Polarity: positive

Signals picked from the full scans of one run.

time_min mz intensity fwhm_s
10.86 141.962 5.6e1 18
10.88 277.222 5.6e1 3
10.89 130.970 4.1e1 17
10.92 277.218 5.0e1 9
10.95 113.967 6.2e1 33
11.00 112.018 8.3e1 82
11.01 333.248 9.3e1 4
11.04 141.966 5.9e1 9
11.09 333.247 8.4e1 13
11.10 113.966 5.1e1 4
11.11 478.297 1.2e2 10
11.12 522.349 4.2e1 3
11.15 579.291 4.3e1 20
11.15 141.961 4.7e1 7
11.22 522.300 5.3e1 3
11.22 186.962 3.9e1 11
11.32 158.963 6.9e1 11
11.33 158.966 7.5e1 18
11.36 487.252 4.6e1 7
11.37 478.298 1.9e2 11
11.41 520.342 5.5e2 11
11.41 141.962 5.2e1 9
11.42 335.267 5.4e1 4
11.42 113.967 5.0e1 28
11.48 353.272 7.1e1 11
11.51 335.264 5.5e1 9
11.54 521.345 7.3e1 12
11.57 141.962 4.1e1 12
11.64 158.966 6.3e1 3
11.75 158.967 6.5e1 6
11.78 110.020 3.9e1 60
11.85 113.967 4.2e1 6
11.91 158.964 5.9e1 8
11.92 139.990 4.8e1 23
11.92 113.968 4.3e1 9
11.92 484.391 4.2e1 4
11.94 401.294 6.7e1 14
11.95 366.325 4.1e1 5
11.95 440.368 3.9e1 8
11.96 380.336 4.4e1 3
11.97 357.266 5.3e1 8
11.99 335.277 7.5e1 13
12.02 141.964 4.9e1 8
12.07 497.349 4.1e1 12
12.13 357.272 5.2e1 4
12.14 139.993 3.9e1 4
12.14 522.357 5.1e1 4
12.20 335.280 4.3e1 4
12.22 158.964 6.2e1 28
12.25 184.989 4.2e1 21
12.31 158.967 5.8e1 5
12.33 113.967 4.5e1 64
12.35 139.991 5.0e1 11
12.41 522.357 5.6e1 4
12.42 522.365 6.3e1 4
12.47 143.963 4.1e1 9
12.57 184.990 4.7e1 6
12.61 141.963 5.0e1 3
12.65 139.992 5.8e1 7
12.74 337.276 4.3e1 7
12.75 141.963 5.1e1 6
12.81 158.965 5.2e1 23
12.82 139.989 5.3e1 7
12.86 184.985 4.4e1 7
13.01 158.967 4.5e1 6
13.10 184.989 5.2e1 16
13.22 139.991 7.2e1 35
13.23 143.964 5.1e1 30
13.25 141.964 4.9e1 6
13.27 143.961 4.8e1 5
13.34 184.986 6.7e1 12
13.36 311.263 1.4e2 20
13.36 465.263 5.2e1 5
13.40 243.889 3.8e1 17
13.44 143.962 5.2e1 7
13.45 141.001 4.0e1 3
13.49 184.989 5.9e1 16
13.54 143.960 4.7e1 3
13.56 184.986 5.5e1 3
13.59 311.260 1.1e2 8
13.66 184.988 6.4e1 7
13.67 100.510 6.1e1 97
13.68 139.993 7.3e1 10
13.68 465.268 3.9e1 6
13.72 311.263 1.0e2 4
13.72 182.965 4.1e1 8
13.76 184.986 5.9e1 4
13.83 184.988 5.9e1 5
13.84 100.509 5.9e1 7
13.84 243.889 4.3e1 19
13.84 140.998 3.9e1 5
14.00 141.985 4.3e1 5
14.01 184.991 6.9e1 5
14.08 182.967 4.3e1 8
14.09 184.987 6.3e1 3
14.11 111.522 5.8e1 98
14.12 184.990 6.5e1 5
14.16 186.982 4.2e1 6
14.18 243.892 5.4e1 5
14.18 182.968 3.9e1 6
14.21 141.988 4.8e1 10
14.21 140.997 4.5e1 27
14.21 243.887 4.4e1 3
14.23 184.988 6.7e1 7
14.24 447.256 6.8e1 20
14.26 113.018 3.8e1 48
14.29 465.265 6.9e1 25
14.32 186.983 4.4e1 21
14.41 184.989 6.8e1 24
14.41 143.963 6.6e1 58
14.45 141.983 4.2e1 8
14.46 447.265 5.1e1 5
14.51 140.998 4.8e1 11
14.54 447.258 5.4e1 6
14.58 313.280 5.0e1 4
14.63 243.891 5.7e1 26
14.64 465.271 4.8e1 5
14.66 638.328 4.2e1 6
14.66 637.309 1.3e2 6
14.75 182.967 5.0e1 21
14.83 447.261 4.7e1 8
14.86 141.983 4.3e1 3
14.89 186.981 4.8e1 5
14.89 245.884 4.6e1 4
14.98 182.968 6.0e1 14
15.02 245.886 5.1e1 6
15.03 184.989 1.2e2 49
15.09 165.993 4.2e1 4
15.11 111.017 8.1e2 63
15.11 113.018 9.6e1 47
15.11 245.884 5.1e1 9
15.11 284.917 4.4e1 6
15.12 186.985 6.3e1 5
15.12 223.993 5.5e1 28
15.13 139.991 1.9e2 52
15.13 165.995 4.7e1 3
15.14 141.985 1.0e2 18
15.14 112.520 9.2e1 44
15.15 140.997 8.1e1 34
15.15 115.968 5.7e1 11
15.15 284.913 5.2e1 4
15.16 145.960 5.1e1 17
15.16 110.022 3.8e1 9
15.17 100.014 6.4e1 43
15.18 113.020 8.2e1 4
15.18 144.987 4.7e1 16
15.19 112.017 4.3e2 58
15.19 101.509 4.6e1 41
15.20 111.523 1.5e2 52
15.21 143.964 1.1e2 53
15.22 186.982 5.6e1 11
15.25 100.510 2.1e2 52
15.25 245.884 5.2e1 6
15.29 243.888 1.0e2 18
15.33 115.967 5.1e1 26
15.33 145.957 4.3e1 6
15.34 182.966 7.3e1 8
15.38 141.985 9.4e1 5
15.38 245.885 4.4e1 9
15.39 223.996 5.6e1 4
15.42 140.994 7.1e1 7
15.42 284.918 5.7e1 11
15.42 145.960 4.6e1 11
15.43 141.982 8.5e1 12
15.43 186.986 4.9e1 7
15.43 564.556 4.2e1 5
15.44 165.993 4.3e1 10
15.44 524.519 3.9e1 8
15.48 284.915 4.5e1 18
15.48 223.991 4.7e1 4
15.48 338.345 4.0e1 5
15.49 182.965 5.9e1 6
15.54 144.983 5.1e1 5
15.54 223.990 3.9e1 3
15.57 182.968 6.3e1 25
15.57 578.566 4.3e1 11
15.58 184.987 7.8e1 3
15.59 522.501 3.8e1 11
15.59 101.075 6.9e1 9
15.61 140.998 5.5e1 8
15.61 145.962 4.0e1 6
15.61 186.981 4.0e1 9
15.61 550.535 3.8e1 9
15.62 566.572 4.5e1 10
15.63 592.583 4.0e1 15
15.63 552.555 4.0e1 8
15.65 338.347 1.7e2 8
15.65 141.987 5.6e1 3
15.66 243.889 8.1e1 20
15.66 406.332 6.7e1 10
15.66 384.353 5.3e1 10
15.66 186.984 4.2e1 9
15.67 566.563 4.2e1 6
15.68 406.338 8.8e1 6
15.70 606.605 4.5e1 8
15.70 243.892 6.6e1 4
15.70 552.547 3.9e1 5
15.72 564.556 4.4e1 5
15.73 141.985 5.6e1 10
15.77 568.585 4.4e1 23
15.77 592.589 4.2e1 12
15.79 550.544 4.1e1 5
15.80 395.226 5.2e1 6
15.81 540.549 3.8e1 5
15.81 566.572 4.3e1 8
15.82 608.613 4.9e1 9
15.82 524.516 4.1e1 13
15.83 554.572 4.2e1 10
15.85 140.996 5.2e1 4
15.85 580.586 4.7e1 3
15.85 578.570 4.6e1 19
15.85 576.557 4.3e1 11
15.86 618.595 4.4e1 5
15.86 564.557 4.2e1 5
15.87 140.999 4.1e1 4
15.91 566.568 4.5e1 16
15.92 184.990 6.3e1 15
15.93 144.986 6.7e1 47
15.98 576.549 4.0e1 10
16.00 620.612 4.1e1 9
16.01 580.586 5.0e1 10
16.01 606.598 4.4e1 6
16.01 636.639 3.9e1 9
16.02 310.312 4.9e2 5
16.02 311.319 1.3e2 4
16.02 552.556 4.8e1 19
16.02 594.594 4.5e1 11
16.04 578.572 4.6e1 4
16.08 552.557 4.6e1 4
16.08 620.615 3.8e1 4
16.10 568.580 4.6e1 4
16.10 143.961 4.1e1 15
16.11 590.564 4.4e1 14
16.12 604.584 3.8e1 6
16.13 578.568 4.4e1 11
16.13 143.965 4.1e1 5
16.16 336.331 1.6e2 4
16.16 550.535 4.2e1 8
16.18 338.346 7.1e1 24
16.18 552.552 3.8e1 4
16.19 636.646 4.6e1 3
16.19 580.577 4.6e1 30
16.22 184.991 4.2e1 6
16.24 606.601 5.0e1 3
16.25 184.987 4.3e1 3
16.25 146.985 4.2e1 13
16.26 604.583 3.9e1 8
16.28 139.991 4.7e1 16
16.30 566.560 4.6e1 5
16.30 578.564 3.9e1 4
16.30 594.597 5.2e1 4
16.33 144.985 9.2e1 26
16.36 564.557 4.9e1 29
16.38 606.597 5.4e1 7
16.38 620.614 3.8e1 9
16.38 578.569 3.8e1 4
16.40 622.627 4.8e1 13
16.40 613.182 4.3e1 6
16.41 612.194 9.3e1 7
16.41 610.187 1.9e2 10
16.42 608.616 3.8e1 5
16.43 624.203 7.5e1 8
16.46 582.597 4.2e1 4
16.47 101.073 1.4e2 79
16.49 146.984 5.5e1 24
16.51 608.616 3.9e1 9
16.54 144.986 9.1e1 24
16.63 594.599 3.8e1 10
16.65 413.270 7.7e2 4
16.65 391.288 5.4e2 4
16.65 167.036 4.7e1 3
16.66 149.025 1.4e2 4
16.66 436.349 4.5e1 5
16.68 393.300 2.5e2 3
16.68 394.310 5.3e1 4
16.68 371.320 4.5e1 4
16.78 536.169 2.0e2 5
16.79 537.169 9.8e1 6
16.79 541.128 5.3e1 4
16.88 566.564 3.8e1 12
16.94 608.605 4.4e1 6
16.98 339.342 1.4e3 4
16.98 675.681 4.4e2 3
16.98 340.359 2.2e2 4
16.98 338.787 2.0e2 2
16.98 284.190 5.2e1 3
16.98 360.332 4.4e1 3
16.99 250.180 2.9e2 5
16.99 321.317 2.2e2 4
16.99 228.199 1.6e2 4
16.99 338.869 1.1e2 3
17.00 266.176 1.2e2 4
17.01 312.329 9.7e1 5
17.02 391.290 4.6e1 7
17.05 634.622 4.0e1 15
17.05 552.545 3.8e1 8
17.06 608.619 5.5e1 4
17.07 636.642 4.2e1 13
17.07 580.589 4.7e1 12
17.08 592.584 4.6e1 9
17.08 604.582 3.9e1 16
17.09 695.510 6.1e1 6
17.11 750.529 4.4e2 6
17.11 764.539 3.0e2 6
17.11 685.440 2.6e2 5
17.11 708.517 2.3e2 5
17.11 763.520 2.0e2 8
17.11 663.460 2.0e2 5
17.11 747.529 6.2e1 4
17.11 606.599 5.4e1 10
17.11 620.612 4.7e1 10
17.11 648.641 3.9e1 12
17.12 694.510 1.5e2 6
17.12 743.511 4.5e1 5
17.14 582.605 4.0e1 7
17.15 622.624 5.7e1 20
17.16 632.608 5.6e1 3
17.16 578.568 5.0e1 10
17.17 273.171 4.2e1 10
17.17 146.984 3.8e1 24
17.17 609.600 3.8e1 6
17.18 650.654 4.2e1 11
17.18 413.271 4.1e1 7
17.19 620.616 5.1e1 2
17.22 608.613 5.7e1 8
17.22 568.582 4.7e1 4
17.22 604.582 4.6e1 25
17.23 576.554 4.2e1 7
17.24 443.338 3.8e1 11
17.25 634.624 4.8e1 7
17.25 618.595 4.7e1 18
17.25 273.171 3.9e1 3
17.27 580.586 5.0e1 5
17.27 652.658 4.1e1 9
17.29 606.606 5.7e1 5
17.29 632.617 3.8e1 6
17.32 610.624 4.3e1 6
17.32 579.560 3.9e1 9
17.33 576.548 3.9e1 4
17.34 564.550 4.6e1 12
17.36 664.666 4.9e1 8
17.36 630.598 4.2e1 10
17.37 650.644 4.9e1 5
17.37 582.599 4.5e1 4
17.37 564.544 3.8e1 3
17.38 646.623 5.0e1 15
17.39 592.577 5.0e1 19
17.39 578.561 4.7e1 9
17.40 580.586 4.9e1 4
17.41 620.618 5.9e1 7
17.41 576.554 4.3e1 7
17.43 596.609 5.0e1 8
17.43 273.174 4.4e1 8
17.44 636.633 5.0e1 4
17.44 648.651 4.1e1 3
17.44 564.553 3.9e1 4
17.45 618.586 4.7e1 7
17.45 593.573 3.9e1 7
17.48 632.609 4.4e1 14
17.50 622.613 4.5e1 2
17.51 578.568 5.2e1 15
17.52 638.638 5.7e1 5
17.52 566.564 4.5e1 6
17.52 596.598 4.4e1 6
17.53 636.637 4.7e1 4
17.54 610.625 4.5e1 10
17.55 648.629 3.9e1 4
17.56 590.565 4.1e1 14
17.56 552.549 4.1e1 3
17.58 171.187 1.3e2 2
17.58 102.128 8.5e1 8
17.58 100.114 8.4e1 4
17.60 102.131 6.1e1 15
17.60 610.610 4.9e1 5
17.61 634.627 5.0e1 10
17.61 578.561 4.2e1 5
17.63 226.957 1.4e2 12
17.63 606.589 5.2e1 9
17.64 430.925 8.8e1 9
17.64 265.967 7.0e1 14
17.64 498.902 4.9e1 7
17.64 592.583 4.4e1 5
17.64 624.634 3.8e1 8
17.65 582.591 4.1e1 23
17.66 362.933 5.9e1 5
17.66 648.637 4.2e1 10
17.66 634.894 3.8e1 5
17.67 618.599 5.4e1 18
17.68 568.580 4.4e1 15
17.68 678.686 4.2e1 3
17.68 696.651 4.1e1 3
17.69 658.616 3.9e1 6
17.69 676.651 3.8e1 6
17.70 566.565 5.4e1 8
17.70 592.574 4.8e1 4
17.70 607.592 4.4e1 7
17.73 338.346 5.1e1 5
17.73 632.609 4.0e1 4
17.74 608.609 5.6e1 5
17.74 622.624 5.4e1 10
